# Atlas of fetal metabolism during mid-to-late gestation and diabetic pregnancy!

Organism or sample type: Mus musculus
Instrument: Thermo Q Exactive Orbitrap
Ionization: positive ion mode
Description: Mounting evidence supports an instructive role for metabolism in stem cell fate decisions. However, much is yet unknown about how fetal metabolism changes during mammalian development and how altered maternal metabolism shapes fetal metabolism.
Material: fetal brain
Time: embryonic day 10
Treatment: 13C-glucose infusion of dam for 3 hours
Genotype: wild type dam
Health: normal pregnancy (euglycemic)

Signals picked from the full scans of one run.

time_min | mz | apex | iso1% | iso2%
2.97 | 232.1179 | 3.8e4 | - | -
2.97 | 286.1028 | 3.4e4 | - | -
2.97 | 232.1662 | 2.5e4 | - | -
2.97 | 150.0549 | 2.5e4 | - | -
3.02 | 281.2946 | 1.5e5 | - | -
3.02 | 174.1124 | 1.5e5 | - | -
3.02 | 168.0654 | 1.4e5 | - | -
3.02 | 240.1016 | 1.3e5 | 23 | -
3.02 | 212.1770 | 1.0e5 | - | -
3.02 | 212.0151 | 8.6e4 | - | -
3.02 | 168.1018 | 4.5e4 | - | -
3.02 | 189.1232 | 4.3e4 | - | -
3.02 | 245.1491 | 3.4e4 | - | -
3.02 | 212.0781 | 2.2e4 | - | -
3.02 | 163.0501 | 2.2e4 | - | -
3.02 | 269.1603 | 1.9e4 | - | -
3.02 | 147.0303 | 1.9e4 | - | -
3.02 | 302.0839 | 1.8e4 | - | -
3.02 | 279.1335 | 1.6e4 | - | -
3.08 | 170.0810 | 1.2e5 | - | -
3.08 | 212.0865 | 6.8e4 | - | -
3.08 | 116.0708 | 6.4e4 | - | -
3.08 | 283.1032 | 6.1e4 | - | -
3.08 | 232.1916 | 3.4e4 | - | -
3.08 | 232.2471 | 3.1e4 | - | -
3.08 | 282.1492 | 3.0e4 | - | -
3.08 | 232.1420 | 2.9e4 | - | -
3.08 | 169.0607 | 2.4e4 | - | -
3.08 | 232.1444 | 2.3e4 | - | -
3.08 | 312.1296 | 2.2e4 | - | -
3.08 | 229.0817 | 1.8e4 | - | -
3.08 | 245.0586 | 1.7e4 | - | -
3.08 | 234.1993 | 1.5e4 | - | -
3.08 | 280.1025 | 1.4e4 | - | -
3.13 | 140.0341 | 8.1e4 | - | -
3.13 | 220.0799 | 4.3e4 | - | -
3.13 | 172.0425 | 1.8e4 | - | -
3.13 | 274.1644 | 1.5e4 | - | -
3.13 | 145.0971 | 1.2e4 | - | -
3.18 | 134.0811 | 6.1e4 | - | -
